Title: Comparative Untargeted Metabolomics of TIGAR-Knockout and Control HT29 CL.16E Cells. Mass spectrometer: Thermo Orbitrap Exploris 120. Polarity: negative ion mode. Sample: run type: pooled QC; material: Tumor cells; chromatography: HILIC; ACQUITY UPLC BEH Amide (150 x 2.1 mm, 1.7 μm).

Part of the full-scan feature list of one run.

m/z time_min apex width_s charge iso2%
94.9806 5.80 2.0e7 2 - -
119.0170 5.80 1.0e7 7 - -
76.9700 5.80 9.4e6 4 - -
96.9601 5.80 2.1e7 4 - -
78.9591 5.80 1.3e7 1 - -
184.9612 5.82 2.2e7 15 - -
174.9469 5.83 5.6e6 7 - -
96.9696 5.85 1.6e7 4 - -
194.9058 5.85 6.0e6 7 - -
96.9602 5.86 1.7e7 1 - -
96.9601 5.87 2.1e7 3 - -
184.9612 5.88 2.1e7 2 - -
119.0170 5.88 1.0e7 2 - -
94.9806 5.89 2.2e7 2 - -
96.9696 5.89 1.3e7 2 - -
119.0170 5.90 9.5e6 1 - -
667.0645 5.91 1.3e7 4 1 48
96.9696 5.91 1.3e7 1 - -
119.0170 5.91 1.0e7 3 - -
76.9700 5.91 9.7e6 4 - -
182.9641 5.92 7.0e7 9 - -
184.9612 5.92 2.3e7 2 - -
94.9806 5.94 2.1e7 2 - -
96.9696 5.94 1.3e7 5 - -
119.0170 5.94 1.0e7 1 - -
76.9700 5.94 9.4e6 4 - -
94.9806 5.94 2.1e7 1 - -
96.9601 5.98 1.7e7 5 - -
76.9700 6.00 9.8e6 2 - -
119.0170 6.02 1.1e7 2 - -
96.9696 6.03 1.0e7 2 - -
119.0170 6.04 1.1e7 4 - -
96.9601 6.05 1.9e7 2 - -
96.9696 6.05 1.1e7 2 - -
76.9700 6.05 1.0e7 4 - -
194.9058 6.07 1.0e7 16 - -
94.9806 6.08 2.3e7 3 - -
76.9700 6.08 1.0e7 2 - -
96.9696 6.08 9.7e6 2 - -
182.9641 6.08 6.5e7 8 1 34
96.9601 6.08 1.9e7 2 - -
96.9602 6.10 1.6e7 1 - -
96.9696 6.11 9.6e6 1 - -
96.9696 6.12 1.2e7 2 - -
78.9590 6.12 1.0e7 2 - -
94.9806 6.13 2.3e7 2 - -
96.9696 6.13 1.2e7 2 - -
78.9590 6.14 1.1e7 1 - -
119.0170 6.15 1.1e7 4 - -
96.9696 6.15 1.4e7 2 - -
78.9590 6.16 1.1e7 8 - -
76.9700 6.16 9.7e6 2 - -
194.9058 6.17 9.2e6 1 - -
184.9612 6.17 2.1e7 1 - -
94.9806 6.17 2.2e7 1 - -
94.9806 6.18 2.3e7 1 - -
119.0170 6.18 1.1e7 8 - -
94.9806 6.19 2.3e7 2 - -
184.9612 6.19 2.1e7 2 - -
96.9601 6.19 1.7e7 2 - -
96.9601 6.20 1.6e7 2 - -
119.0171 6.21 1.1e7 2 - -
182.9641 6.23 6.6e7 10 - -
184.9612 6.23 2.2e7 5 - -
94.9806 6.25 2.3e7 3 - -
76.9700 6.25 1.1e7 3 - -
96.9601 6.26 1.7e7 2 - -
96.9696 6.26 7.8e6 3 - -
94.9806 6.28 2.3e7 3 - -
194.9058 6.29 1.1e7 5 - -
76.9700 6.29 1.0e7 1 - -
94.9806 6.30 2.5e7 3 - -
76.9700 6.30 1.1e7 2 - -
96.9696 6.30 7.9e6 2 - -
96.9601 6.34 1.6e7 2 - -
78.9590 6.34 8.8e6 3 - -
119.0170 6.34 1.2e7 3 - -
76.9700 6.34 1.1e7 3 - -
96.9696 6.34 7.4e6 3 - -
265.1479 6.34 5.2e6 103 - -
94.9806 6.36 2.5e7 1 - -
194.9058 6.37 1.3e7 5 - -
119.0170 6.37 1.2e7 5 - -
184.9612 6.38 2.1e7 1 - -
96.9696 6.38 7.2e6 2 - -
94.9806 6.39 2.5e7 5 - -
96.9601 6.39 1.6e7 5 - -
194.9058 6.39 1.1e7 1 - -
96.9696 6.40 7.3e6 2 - -
76.9700 6.44 1.2e7 2 - -
184.9612 6.44 2.1e7 6 - -
94.9806 6.44 2.4e7 1 - -
94.9806 6.45 2.7e7 2 - -
78.9590 6.45 8.7e6 9 - -
96.9696 6.45 7.1e6 3 - -
96.9601 6.45 1.4e7 1 - -
94.9806 6.46 2.4e7 2 - -
96.9601 6.47 1.4e7 3 - -
194.9058 6.48 1.2e7 6 - -
96.9696 6.49 6.6e6 4 - -
184.9612 6.51 2.0e7 3 - -
96.9601 6.53 1.4e7 3 - -
96.9696 6.54 6.6e6 2 - -
96.9601 6.55 1.2e7 2 - -
194.9058 6.56 1.3e7 6 - -
96.9696 6.57 6.0e6 2 - -
94.9806 6.58 2.7e7 6 - -
182.9641 6.58 6.5e7 52 - -
184.9612 6.58 2.2e7 3 - -
119.0170 6.58 1.2e7 5 - -
96.9601 6.58 1.1e7 1 - -
76.9700 6.59 1.2e7 1 - -
76.9700 6.60 1.1e7 1 - -
96.9696 6.61 6.1e6 20 - -
194.9058 6.61 1.3e7 3 - -
96.9601 6.61 1.1e7 2 - -
184.9612 6.62 2.0e7 3 - -
76.9700 6.62 1.2e7 2 - -
78.9590 6.62 8.0e6 27 - -
119.0170 6.64 1.2e7 2 - -
294.8805 6.65 6.4e6 68 - -
96.9601 6.65 1.1e7 7 - -
194.9058 6.67 1.3e7 4 - -
119.0170 6.67 1.2e7 2 - -
184.9612 6.73 2.1e7 9 - -
94.9806 6.75 2.8e7 4 - -
174.9469 6.76 1.5e7 67 - -
194.9058 6.76 1.3e7 5 - -
119.0171 6.76 1.3e7 1 - -
119.0170 6.79 1.3e7 4 - -
76.9700 6.79 1.2e7 2 - -
76.9700 6.81 1.3e7 2 - -
119.0170 6.81 1.3e7 4 - -
119.0170 6.81 1.2e7 1 - -
96.9601 6.83 8.2e6 2 - -
184.9612 6.84 2.1e7 3 - -
312.8911 6.88 9.9e6 69 - -
76.9700 6.88 1.3e7 4 - -
119.0170 6.88 1.2e7 4 - -
94.9806 6.89 2.6e7 2 - -
96.9601 6.89 7.8e6 1 - -
94.9806 6.90 3.0e7 5 - -
234.9137 6.90 2.7e7 75 - -
252.9243 6.90 7.0e6 73 - -
96.9696 6.91 5.3e6 2 - -
119.0170 6.92 1.3e7 2 1 4
154.9474 6.93 5.8e6 4 - -
76.9700 6.94 1.3e7 4 - -
119.0170 6.94 1.2e7 1 - -
184.9612 6.94 2.1e7 8 - -
96.9601 6.95 6.7e6 2 - -
194.9058 6.97 1.4e7 8 - -
76.9700 6.97 1.3e7 3 - -
119.0170 6.97 1.3e7 3 - -
154.9474 6.99 6.6e6 3 - -
96.9601 6.99 6.0e6 2 - -
119.0171 6.99 1.2e7 2 - -
154.9474 7.00 6.8e6 1 - -
76.9700 7.03 1.3e7 3 - -
154.9474 7.04 7.2e6 2 - -
76.9701 7.04 1.2e7 2 - -
119.0171 7.04 1.2e7 2 - -
184.9612 7.07 2.1e7 6 - -
76.9700 7.09 1.3e7 2 - -
119.0170 7.09 1.2e7 1 - -
94.9806 7.10 3.0e7 1 - -
76.9700 7.10 1.2e7 2 - -
94.9806 7.11 3.2e7 2 - -
174.9469 7.13 9.7e6 5 - -
78.9590 7.15 5.6e6 8 - -
194.9058 7.16 1.3e7 19 - -
94.9807 7.17 2.6e7 2 - -
94.9806 7.17 3.3e7 5 - -
119.0170 7.17 1.4e7 2 - -
174.9469 7.18 9.1e6 15 - -
119.0170 7.21 1.3e7 3 - -
94.9806 7.22 3.0e7 1 - -
76.9700 7.22 1.4e7 6 - -
78.9590 7.22 5.2e6 16 - -
182.9641 7.25 6.3e7 28 - -
184.9612 7.25 2.1e7 27 - -
162.9579 7.25 1.0e7 35 - -
76.9700 7.25 1.5e7 4 - -
94.9806 7.26 3.4e7 5 - -
119.0170 7.26 1.4e7 2 - -
76.9700 7.30 1.4e7 2 - -
94.9806 7.31 2.9e7 1 - -
76.9700 7.32 1.4e7 3 - -
119.0170 7.32 1.3e7 6 - -
154.9474 7.32 1.1e7 18 - -
94.9806 7.37 3.3e7 1 - -
76.9700 7.37 1.4e7 2 - -
76.9700 7.38 1.4e7 2 - -
119.0170 7.38 1.3e7 5 - -
94.9806 7.43 3.5e7 2 - -
76.9700 7.43 1.4e7 1 - -
119.0170 7.45 1.3e7 2 1 4
119.0170 7.47 1.3e7 2 - -
154.9474 7.47 1.2e7 6 - -
76.9701 7.48 1.4e7 2 - -
76.9700 7.49 1.5e7 2 - -
154.9474 7.50 1.3e7 4 - -
172.9579 7.50 1.1e7 24 - -
94.9806 7.51 3.4e7 5 - -
76.9700 7.51 1.5e7 2 - -
196.9943 7.51 5.4e6 13 - -
119.0170 7.51 1.4e7 3 - -
119.0171 7.55 1.4e7 2 - -
94.9806 7.59 2.8e7 2 1 -
76.9700 7.59 1.2e7 2 - -
76.9701 7.61 1.2e7 2 - -
119.0170 7.62 1.3e7 4 - -
94.9806 7.63 2.8e7 4 - -
236.8612 7.65 1.3e7 5 1 22
76.9700 7.69 1.2e7 3 - -
119.0170 7.70 1.4e7 4 - -
94.9806 7.72 3.1e7 7 - -
154.9474 7.73 6.7e6 7 - -
172.9579 7.73 5.4e6 7 - -
184.9612 7.75 1.8e7 13 - -
162.9581 7.77 8.3e6 10 - -
94.9806 7.78 2.8e7 2 - -
76.9700 7.78 1.2e7 6 - -
119.0170 7.79 1.3e7 5 - -
188.9393 7.79 8.8e6 2 - -
122.9676 7.80 1.1e7 2 - -
188.9393 7.81 1.4e7 1 - -
94.9806 7.82 2.7e7 2 - -
122.9676 7.83 1.5e7 2 - -
188.9393 7.84 1.7e7 2 - -
122.9676 7.86 1.9e7 2 - -
188.9393 7.87 2.4e7 2 - -
119.0170 7.87 1.2e7 1 - -
94.9806 7.88 2.7e7 4 - -
122.9676 7.88 2.2e7 2 - -
162.9600 7.90 3.5e7 6 - -
122.9676 7.90 2.1e7 1 - -
359.8906 7.91 8.9e6 10 - -
293.9197 7.91 7.8e6 10 - -
399.8833 7.91 6.7e6 10 - -
76.9700 7.92 1.1e7 4 - -
162.9600 7.94 4.0e7 2 - -
188.9393 7.94 2.7e7 4 - -
94.9806 7.94 2.5e7 3 - -
184.9612 7.94 1.5e7 3 - -
188.9393 7.95 2.8e7 2 1 -
122.9676 7.96 2.3e7 4 - -
652.7891 7.97 6.1e6 9 - -
791.7389 7.98 5.5e6 7 1 -
579.8106 7.98 5.2e6 7 - -
228.9318 7.99 7.2e7 12 1 -
188.9393 7.99 2.8e7 3 - -
294.9036 7.99 2.6e7 12 1 -
367.8813 7.99 2.3e7 10 - -
122.9676 7.99 2.3e7 3 - -
312.9143 7.99 1.3e7 12 1 3
930.6891 7.99 1.1e7 8 1 6
400.8673 7.99 7.8e7 10 1 -
334.8962 7.99 6.5e7 11 1 -
162.9600 7.99 4.2e7 5 1 -
506.8320 7.99 2.2e7 10 - -
718.7607 7.99 1.8e7 7 - -
140.9782 7.99 1.6e7 14 1 -
665.7786 7.99 1.2e7 8 1 -
685.7747 7.99 1.0e7 8 1 -
738.7569 7.99 8.0e6 8 1 -
771.7427 7.99 7.4e6 7 - -
268.9244 8.00 3.4e7 12 - -
440.8600 8.00 3.4e7 10 1 3
612.7964 8.00 3.0e7 9 1 3
347.8850 8.00 2.2e7 9 1 -
824.7251 8.00 2.1e7 8 1 5
546.8246 8.00 1.7e7 10 - -
206.9499 8.00 1.4e7 12 - -
632.7926 8.00 1.0e7 8 1 -
559.8143 8.00 7.9e6 8 1 -
94.9806 8.00 2.4e7 3 - -
184.9612 8.03 1.6e7 6 - -
76.9700 8.03 1.2e7 6 - -
119.0170 8.03 1.0e7 6 - -
94.9806 8.03 2.7e7 2 1 -
122.9676 8.04 1.2e7 1 - -
94.9806 8.04 3.0e7 2 - -
76.9700 8.04 1.3e7 2 - -
154.9474 8.06 6.7e6 1 - -
94.9806 8.06 3.1e7 1 1 -
119.0170 8.07 1.4e7 1 - -
94.9806 8.07 3.0e7 1 1 -
154.9474 8.07 8.1e6 1 - -
184.9612 8.09 1.6e7 5 - -
154.9474 8.09 9.3e6 1 - -
76.9700 8.11 1.4e7 4 - -
119.0170 8.11 1.3e7 3 - -
94.9806 8.12 2.8e7 2 - -
76.9700 8.14 1.3e7 2 - -
94.9806 8.16 2.9e7 1 - -
76.9700 8.17 1.5e7 1 - -
119.0170 8.17 1.4e7 4 - -
76.9701 8.18 1.3e7 2 - -
94.9806 8.18 3.6e7 5 - -
76.9700 8.20 1.5e7 2 - -
184.9612 8.21 1.5e7 5 - -
119.0170 8.22 1.4e7 3 - -
76.9700 8.23 1.5e7 1 - -
94.9806 8.23 3.6e7 1 - -
94.9806 8.24 3.6e7 6 - -
76.9700 8.24 1.5e7 3 - -
76.9701 8.28 1.4e7 1 - -
119.0170 8.29 1.3e7 3 - -
76.9701 8.31 1.4e7 1 - -
76.9700 8.32 1.4e7 2 - -
94.9806 8.35 3.6e7 1 - -
94.9806 8.36 4.5e7 1 - -
119.0170 8.37 1.7e7 1 - -
94.9806 8.37 6.7e7 1 - -
76.9700 8.39 3.4e7 1 - -
94.9806 8.40 8.7e7 1 1 1
154.9474 8.41 2.8e7 15 - -
172.9579 8.41 2.4e7 14 - -
194.9058 8.41 2.3e7 7 - -
292.8915 8.41 8.5e6 8 - -
95.9801 8.41 5.3e6 1 - -
94.9806 8.41 9.4e7 2 - -
76.9700 8.41 3.9e7 4 - -
232.9247 8.42 1.4e7 9 - -
196.9943 8.42 1.1e7 16 - -
94.9806 8.44 9.7e7 2 - -
119.0170 8.44 2.8e7 2 1 4
76.9700 8.45 3.8e7 4 - -
94.9806 8.50 8.0e7 2 - -
76.9700 8.52 3.2e7 5 - -
119.0170 8.52 2.5e7 5 - -
94.9806 8.53 7.2e7 5 - -
194.9058 8.53 7.9e6 4 - -
119.0170 8.57 2.1e7 4 1 -
76.9700 8.59 2.5e7 5 - -
94.9806 8.60 5.9e7 2 - -
119.0170 8.63 1.8e7 2 - -
94.9806 8.64 4.9e7 2 - -
94.9806 8.64 5.4e7 3 - -
119.0171 8.65 1.8e7 1 - -
94.9806 8.66 5.0e7 1 - -
94.9806 8.67 4.8e7 1 - -
76.9700 8.67 2.0e7 1 - -
94.9806 8.69 5.0e7 1 - -
94.9806 8.73 4.8e7 4 - -
76.9700 8.73 2.0e7 4 - -
76.9700 8.74 2.0e7 2 - -
184.9612 8.76 2.0e7 28 - -
76.9700 8.76 1.8e7 3 - -
119.0170 8.77 1.5e7 4 - -
94.9806 8.77 4.1e7 2 - -
94.9806 8.82 4.2e7 1 - -
76.9700 8.86 1.6e7 2 - -
184.9612 8.87 2.0e7 23 - -
76.9700 8.87 1.8e7 2 - -
94.9806 8.88 4.2e7 5 1 -
119.0170 8.88 1.4e7 3 - -
94.9806 8.91 3.8e7 1 - -
76.9700 8.93 1.7e7 1 - -
76.9700 8.97 1.7e7 5 - -
119.0170 8.98 1.3e7 4 - -
94.9806 9.01 3.8e7 1 - -
279.2330 9.03 1.0e7 16 - -
94.9806 9.04 3.9e7 1 - -
119.0170 9.04 1.3e7 8 1 1
283.2643 9.04 6.0e6 13 1 -
281.2486 9.05 4.8e7 16 1 2
255.2330 9.05 2.3e7 16 1 2
94.9806 9.05 3.7e7 1 - -
76.9700 9.06 1.7e7 2 - -
94.9806 9.08 3.6e7 1 - -
94.9806 9.09 3.6e7 5 - -
76.9700 9.09 1.4e7 2 - -
76.9700 9.12 1.2e7 4 - -
112.9856 9.16 1.0e7 10 - -
94.9806 9.17 2.3e7 3 - -
184.9612 9.17 1.5e7 12 - -
112.9856 9.20 1.2e7 1 - -
76.9700 9.20 8.8e6 5 - -
119.0170 9.20 8.4e6 3 - -
94.9806 9.20 2.1e7 1 - -
94.9806 9.25 2.2e7 4 - -
119.0170 9.25 8.6e6 8 - -
112.9856 9.26 1.5e7 4 - -
112.9856 9.32 1.6e7 3 - -
76.9700 9.33 8.4e6 4 - -
94.9806 9.34 1.9e7 3 - -
94.9806 9.35 2.0e7 2 - -
112.9857 9.36 1.9e7 1 - -
184.9612 9.38 1.1e7 11 - -
119.0170 9.38 6.3e6 25 - -
112.9856 9.39 2.3e7 3 - -
112.9856 9.41 2.3e7 1 - -
76.9700 9.42 8.6e6 10 - -
112.9856 9.46 2.4e7 1 - -
112.9856 9.46 2.7e7 4 - -
94.9806 9.47 1.8e7 3 - -
94.9806 9.50 1.6e7 2 - -
76.9700 9.54 6.8e6 1 - -
